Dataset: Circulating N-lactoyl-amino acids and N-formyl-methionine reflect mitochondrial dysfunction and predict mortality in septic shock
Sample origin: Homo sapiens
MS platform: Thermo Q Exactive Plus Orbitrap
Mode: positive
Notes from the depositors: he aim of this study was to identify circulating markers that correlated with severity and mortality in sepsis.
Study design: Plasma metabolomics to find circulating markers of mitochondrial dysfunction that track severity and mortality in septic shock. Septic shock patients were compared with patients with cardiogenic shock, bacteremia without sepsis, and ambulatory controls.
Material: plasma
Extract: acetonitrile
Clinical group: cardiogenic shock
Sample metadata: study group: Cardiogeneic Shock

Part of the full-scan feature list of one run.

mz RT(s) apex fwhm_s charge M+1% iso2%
183.897 128 8.2e3 41 - - -
422.195 128 7.0e3 16 - - -
94.930 129 9.3e3 82 - - -
257.099 130 7.1e3 12 - - -
127.075 132 1.6e4 8 - - -
165.066 132 1.1e4 134 - - -
190.097 132 9.6e3 24 - - -
457.161 133 1.1e4 56 - - -
194.873 133 7.6e3 9 - - -
180.087 133 6.2e3 28 - - -
336.153 133 6.1e3 12 - - -
294.100 133 5.5e3 12 - - -
536.164 134 6.0e3 12 - - -
303.087 136 6.8e3 20 - - -
134.060 136 6.8e3 21 - - -
279.850 137 7.1e3 25 - - -
280.121 137 6.9e3 25 - - -
229.050 137 6.6e3 16 - - -
209.154 137 5.7e3 12 - - -
147.998 137 5.6e3 12 - - -
239.858 138 1.6e4 108 - - -
280.162 138 1.1e4 186 - - -
304.061 138 9.3e3 32 - - -
117.113 138 9.2e3 66 - - -
272.970 138 8.4e3 32 - - -
112.059 138 8.1e3 57 - - -
277.071 138 7.0e3 36 - - -
107.060 138 6.7e3 11 - - -
190.050 140 1.2e4 188 - - -
268.874 140 8.6e3 61 - - -
226.180 140 7.2e3 11 - - -
462.146 140 6.2e3 20 - - -
167.093 140 5.5e3 9 - - -
188.128 141 7.7e3 38 - - -
169.086 141 7.3e3 12 - - -
130.032 141 6.3e3 13 - - -
180.102 141 5.8e3 9 - - -
326.833 142 1.3e4 66 - - -
293.896 142 1.1e4 69 - - -
368.817 142 7.9e3 46 - - -
163.933 142 7.1e3 12 - - -
143.107 142 6.0e3 16 - - -
157.134 142 5.9e3 11 - - -
169.122 144 8.0e3 34 - - -
293.105 145 8.5e3 66 - - -
141.913 145 7.5e3 12 - - -
702.213 145 6.3e3 11 - - -
95.049 145 5.9e3 8 - - -
284.863 145 5.3e3 11 - - -
382.794 146 6.4e3 28 - - -
125.939 148 1.0e4 114 - - -
177.139 148 6.1e3 9 - - -
106.086 148 5.8e3 33 - - -
84.064 149 1.1e4 194 - - -
351.158 149 8.8e3 20 - - -
109.065 149 7.4e3 16 - - -
357.772 149 6.1e3 11 - - -
98.043 150 9.2e3 118 - - -
92.058 150 8.2e3 33 - - -
240.232 150 8.1e3 20 - - -
294.952 150 8.1e3 16 - - -
172.169 150 7.9e3 57 - - -
136.940 150 7.5e3 36 - - -
87.044 150 7.4e3 25 - - -
263.094 150 6.1e3 9 - - -
133.079 152 8.7e3 90 - - -
161.082 152 5.9e3 13 - - -
175.108 153 5.3e3 7 - - -
351.854 154 9.9e3 60 - - -
196.091 154 6.7e3 12 - - -
192.138 154 6.4e3 13 - - -
95.049 154 5.9e3 7 - - -
127.075 156 1.4e4 30 - - -
310.131 156 1.4e4 181 - - -
299.814 156 1.3e4 111 - - -
297.816 156 1.3e4 103 - - -
82.048 156 1.1e4 173 - - -
140.903 156 8.8e3 95 - - -
416.373 156 8.2e3 78 - - -
96.081 156 7.2e3 12 - - -
155.118 156 6.8e3 9 - - -
149.060 156 6.3e3 19 - - -
324.835 157 1.4e4 102 - - -
366.820 157 8.1e3 65 - - -
209.154 157 6.8e3 16 - - -
84.056 157 6.0e3 13 - - -
186.149 157 5.2e3 12 - - -
445.997 158 9.4e3 122 - - -
117.074 158 6.6e3 15 - - -
212.839 158 6.1e3 11 - - -
196.865 160 1.6e4 106 - - -
120.011 160 8.9e3 122 - - -
149.956 160 7.6e3 20 - - -
165.091 160 5.8e3 13 - - -
169.086 160 5.8e3 11 - - -
310.858 161 1.4e4 74 - - -
322.131 161 6.9e3 5 - - -
199.999 161 5.9e3 17 - - -
101.107 162 1.1e4 65 - - -
174.076 162 7.6e3 22 - - -
136.940 162 7.2e3 22 - - -
145.961 162 5.3e3 13 - - -
251.000 163 7.0e3 13 - - -
197.001 163 6.8e3 28 - - -
154.097 165 6.3e3 17 - - -
130.983 165 6.3e3 29 - - -
277.922 166 1.5e4 62 - - -
381.169 166 8.5e3 9 - - -
231.143 167 7.7e3 41 - - -
225.196 167 7.3e3 100 - - -
167.922 169 2.0e4 95 - - -
335.880 169 1.4e4 69 - - -
219.174 169 8.4e3 74 - - -
136.112 169 7.3e3 36 - - -
147.998 169 7.3e3 15 - - -
263.094 169 7.0e3 12 - - -
125.060 169 6.7e3 19 - - -
252.900 170 1.4e4 89 - - -
331.002 170 1.2e4 194 - - -
222.074 170 8.7e3 106 - - -
181.122 170 8.7e3 65 - - -
202.886 170 8.3e3 7 - - -
154.123 170 7.2e3 13 - - -
179.093 170 6.6e3 25 - - -
195.138 170 6.5e3 9 - - -
248.911 170 5.7e3 16 - - -
73.040 171 6.3e3 15 - - -
242.848 171 6.2e3 17 - - -
109.065 171 6.1e3 12 - - -
196.870 171 5.7e3 20 - - -
285.837 173 7.0e3 15 - - -
93.065 173 6.6e3 12 - - -
162.009 173 5.8e3 12 - - -
76.039 174 8.4e3 22 - - -
163.933 174 7.9e3 38 - - -
304.300 174 7.2e3 36 - - -
115.075 174 6.6e3 15 - - -
105.066 174 5.4e3 12 - - -
181.899 175 2.0e4 118 - - -
356.867 175 9.1e3 17 - - -
399.250 175 6.5e3 25 - - -
168.077 177 8.9e3 49 - - -
140.071 177 7.8e3 29 - - -
536.165 177 7.7e3 19 - - -
186.938 177 7.6e3 20 - - -
156.138 177 7.1e3 54 - - -
338.145 177 6.6e3 19 - - -
150.103 177 5.8e3 9 - - -
123.079 178 1.8e4 81 - - -
221.892 178 1.4e4 107 - - -
127.075 178 1.3e4 26 - - -
179.035 178 1.1e4 108 - - -
105.996 178 8.8e3 9 - - -
174.128 178 8.0e3 11 - - -
235.169 178 6.7e3 36 - - -
73.065 179 8.5e3 30 - - -
291.087 179 8.4e3 32 - - -
258.243 179 8.1e3 19 - - -
161.082 179 6.5e3 28 - - -
134.060 179 5.8e3 20 - - -
172.169 181 6.6e3 38 - - -
381.168 181 5.8e3 7 - - -
272.924 182 7.1e3 7 - - -
245.905 182 6.5e3 7 - - -
231.067 182 5.8e3 9 - - -
186.113 182 5.8e3 16 - - -
254.957 183 1.3e4 11 - - -
145.961 183 8.7e3 7 - - -
174.076 183 7.5e3 38 - - -
199.108 183 7.2e3 9 - - -
227.939 185 1.5e4 32 - - -
214.965 185 1.2e4 19 - - -
167.943 185 8.9e3 9 - - -
100.063 185 7.8e3 16 - - -
130.032 185 7.0e3 40 - - -
188.909 185 6.7e3 8 - - -
275.944 186 8.5e3 7 - - -
125.060 186 8.0e3 32 - - -
93.065 186 6.9e3 9 - - -
169.097 186 6.1e3 16 - - -
344.113 187 9.2e3 106 - - -
235.952 187 7.5e3 9 - - -
209.154 189 6.5e3 7 - - -
202.994 189 6.1e3 8 - - -
163.098 190 1.2e4 149 - - -
351.013 190 8.6e3 36 - - -
126.103 190 8.1e3 11 - - -
354.285 190 6.9e3 9 - - -
197.154 190 5.9e3 15 - - -
232.937 191 1.4e4 97 - - -
265.874 191 1.1e4 87 - - -
277.071 191 9.3e3 74 - - -
290.884 191 8.5e3 5 - - -
273.887 191 6.8e3 9 - - -
218.917 191 6.7e3 11 - - -
153.102 191 5.8e3 7 - - -
290.895 193 1.2e4 90 - - -
133.079 193 1.0e4 57 - - -
416.373 193 8.7e3 22 - - -
269.211 193 7.0e3 8 - - -
167.093 193 6.9e3 38 - - -
192.138 193 6.7e3 9 - - -
164.995 194 9.2e3 82 - - -
174.128 194 7.2e3 19 - - -
402.097 194 6.4e3 13 - - -
213.113 194 6.2e3 12 - - -
308.116 195 1.2e4 140 - - -
159.076 195 1.1e4 82 - - -
181.122 197 8.2e3 17 - - -
94.930 197 7.6e3 22 - - -
117.113 198 9.0e3 40 - - -
198.862 199 1.8e4 91 - - -
138.906 199 1.3e4 98 - - -
194.873 199 9.7e3 98 - - -
260.845 199 6.9e3 17 - - -
130.983 199 6.9e3 11 - - -
96.081 199 5.5e3 11 - - -
127.075 200 1.2e4 7 - - -
351.158 200 1.0e4 33 - - -
291.087 200 6.5e3 17 - - -
190.097 202 8.5e3 50 - - -
313.879 202 6.2e3 8 - - -
171.101 203 1.0e4 60 - - -
135.066 203 8.5e3 102 - - -
338.145 203 8.2e3 20 - - -
117.074 203 7.3e3 28 - - -
107.086 203 7.1e3 19 - - -
194.079 204 1.9e4 100 - - -
126.074 204 1.4e4 279 - - -
303.087 204 7.4e3 53 - - -
106.086 204 7.2e3 19 - - -
230.248 204 6.8e3 33 - - -
287.092 206 9.9e3 60 - - -
316.082 206 8.6e3 100 - - -
278.106 206 8.4e3 70 - - -
279.850 206 7.9e3 56 - - -
261.077 207 1.4e4 136 - - -
302.103 207 1.1e4 155 - - -
149.082 207 1.0e4 8 - - -
402.098 207 9.5e3 5 - - -
236.857 207 9.4e3 66 - - -
316.188 207 8.5e3 24 - - -
293.105 207 8.3e3 19 - - -
356.867 207 7.2e3 13 - - -
92.058 207 7.1e3 16 - - -
281.090 208 2.0e4 235 - - -
134.063 208 7.8e3 46 - - -
179.093 208 7.7e3 37 - - -
263.876 210 1.7e4 95 - - -
329.848 210 1.3e4 91 - - -
235.169 210 6.7e3 11 - - -
143.107 210 6.3e3 12 - - -
133.097 210 6.3e3 15 - - -
96.081 210 5.9e3 11 - - -
327.856 211 1.2e4 69 - - -
287.863 211 1.1e4 82 - - -
238.854 211 1.1e4 61 - - -
331.845 211 9.4e3 52 - - -
257.099 211 8.8e3 16 - - -
231.143 211 8.6e3 21 - - -
435.179 211 7.9e3 24 - - -
293.910 211 7.8e3 11 - - -
225.196 211 7.5e3 21 - - -
140.071 211 7.2e3 29 - - -
101.061 211 7.1e3 17 - - -
156.042 212 1.5e4 200 - - -
127.075 212 1.2e4 15 - - -
457.161 212 1.1e4 46 - - -
126.103 212 9.5e3 29 - - -
101.079 212 8.0e3 32 - - -
76.039 212 7.2e3 29 - - -
111.044 212 6.8e3 12 - - -
271.916 212 6.8e3 12 - - -
174.128 212 6.2e3 9 - - -
155.964 214 1.3e4 141 - - -
360.127 214 1.2e4 145 - - -
147.998 214 6.9e3 25 - - -
173.081 214 6.4e3 13 - - -
131.162 214 6.2e3 8 - - -
182.092 215 8.7e3 30 - - -
273.887 215 7.8e3 36 - - -
346.020 215 7.5e3 8 - - -
356.867 215 7.0e3 12 - - -
224.881 215 6.2e3 12 - - -
179.035 216 1.5e4 34 - - -
168.077 216 8.5e3 20 - - -
287.921 216 7.4e3 22 - - -
255.942 218 1.8e4 78 - - -
244.871 218 1.6e4 77 - - -
127.075 218 1.2e4 12 - - -
117.114 218 1.0e4 41 - - -
94.930 218 9.7e3 7 - - -
198.185 218 9.3e3 12 - - -
163.933 218 9.2e3 29 - - -
298.909 218 9.1e3 37 - - -
121.974 218 7.2e3 5 - - -
245.936 218 7.0e3 13 - - -
432.179 219 1.1e4 160 - - -
165.113 222 1.5e4 210 - - -
207.915 222 1.2e4 104 - - -
197.001 222 8.5e3 9 - - -
219.174 222 7.5e3 8 - - -
155.118 222 7.4e3 11 - - -
238.854 223 9.0e3 13 - - -
313.879 224 9.8e3 38 - - -
390.827 224 7.9e3 30 - - -
142.097 224 7.9e3 36 - - -
118.091 224 6.6e3 16 - - -
128.948 226 1.7e4 30 - - -
353.892 226 8.8e3 17 - - -
304.826 226 8.5e3 53 - - -
153.102 226 8.4e3 36 - - -
169.980 226 7.9e3 28 - - -
266.866 226 7.7e3 8 - - -
229.905 226 7.3e3 13 - - -
192.138 227 9.6e3 36 - - -
85.048 227 8.9e3 16 - - -
135.055 227 8.4e3 48 - - -
242.848 227 7.7e3 73 - - -
98.043 227 6.7e3 17 - - -
120.940 228 1.9e4 115 - - -
324.882 228 8.1e3 9 - - -
183.102 228 7.8e3 11 - - -
324.158 228 6.7e3 17 - - -
286.860 230 1.7e4 97 - - -
228.923 230 1.7e4 95 - - -
135.066 230 8.4e3 15 - - -
414.814 230 7.5e3 8 - - -
101.061 230 7.4e3 13 - - -
123.092 231 1.1e4 157 - - -
211.991 231 8.7e3 16 - - -
340.041 231 6.9e3 11 - - -
300.837 232 1.0e4 69 - - -
352.832 232 9.5e3 44 - - -
179.093 232 8.8e3 15 - - -
140.071 232 6.5e3 17 - - -
185.117 232 6.4e3 11 - - -
220.909 234 1.7e4 75 - - -
222.906 234 1.3e4 34 - - -
246.868 234 1.2e4 86 - - -
235.952 234 1.2e4 79 - - -
127.075 234 1.0e4 5 - - -
175.985 234 9.0e3 15 - - -
119.060 235 1.2e4 29 - - -
198.185 235 1.0e4 11 - - -
147.113 235 9.3e3 34 - - -
158.118 235 8.0e3 8 - - -
316.188 235 6.4e3 13 - - -
144.065 236 1.7e4 37 - - -
113.046 236 8.5e3 12 - - -
174.076 238 7.7e3 13 - - -
163.075 239 6.8e3 8 - - -
416.373 240 8.8e3 15 - - -
118.091 240 8.3e3 12 - - -
145.134 240 7.8e3 12 - - -
112.059 240 7.3e3 11 - - -
377.854 241 1.6e4 62 - - -
202.886 241 1.5e4 114 - - -
350.835 241 1.5e4 71 - - -
275.944 241 1.4e4 94 - - -
127.075 241 1.3e4 8 - - -
186.938 241 9.9e3 52 - - -
98.043 241 9.3e3 19 - - -
257.100 241 9.2e3 17 - - -
210.074 241 8.7e3 22 - - -
168.096 241 8.6e3 9 - - -
188.128 241 7.5e3 13 - - -
248.095 241 7.3e3 17 - - -
168.077 241 7.2e3 12 - - -
417.846 241 6.3e3 15 - - -
247.928 243 1.5e4 123 - - -
338.901 243 1.0e4 7 - - -
164.082 243 9.6e3 41 - - -
287.921 243 8.9e3 22 - - -
149.082 243 8.3e3 56 - - -
199.999 243 8.0e3 25 - - -
199.108 243 7.8e3 54 - - -
111.044 243 6.8e3 22 - - -
180.896 244 1.7e4 87 - - -
269.897 244 1.5e4 135 - - -
156.948 244 7.2e3 12 - - -
84.056 244 7.1e3 11 - - -
113.035 245 9.5e3 36 - - -
334.865 245 7.8e3 9 - - -
138.091 245 6.5e3 13 - - -
188.909 247 1.6e4 123 - - -
310.847 247 1.1e4 95 - - -
108.081 247 7.9e3 12 - - -
118.090 247 7.8e3 12 - - -
157.086 248 9.8e3 28 - - -
170.117 248 9.5e3 21 - - -
125.060 248 7.0e3 13 - - -
91.029 248 6.8e3 9 - - -
105.066 249 1.0e4 53 - - -
277.071 249 9.0e3 11 - - -
99.044 249 8.9e3 36 - - -
374.879 251 1.8e4 97 - - -
101.107 252 1.0e4 21 - - -
191.104 252 1.0e4 21 - - -
353.892 252 8.6e3 17 - - -
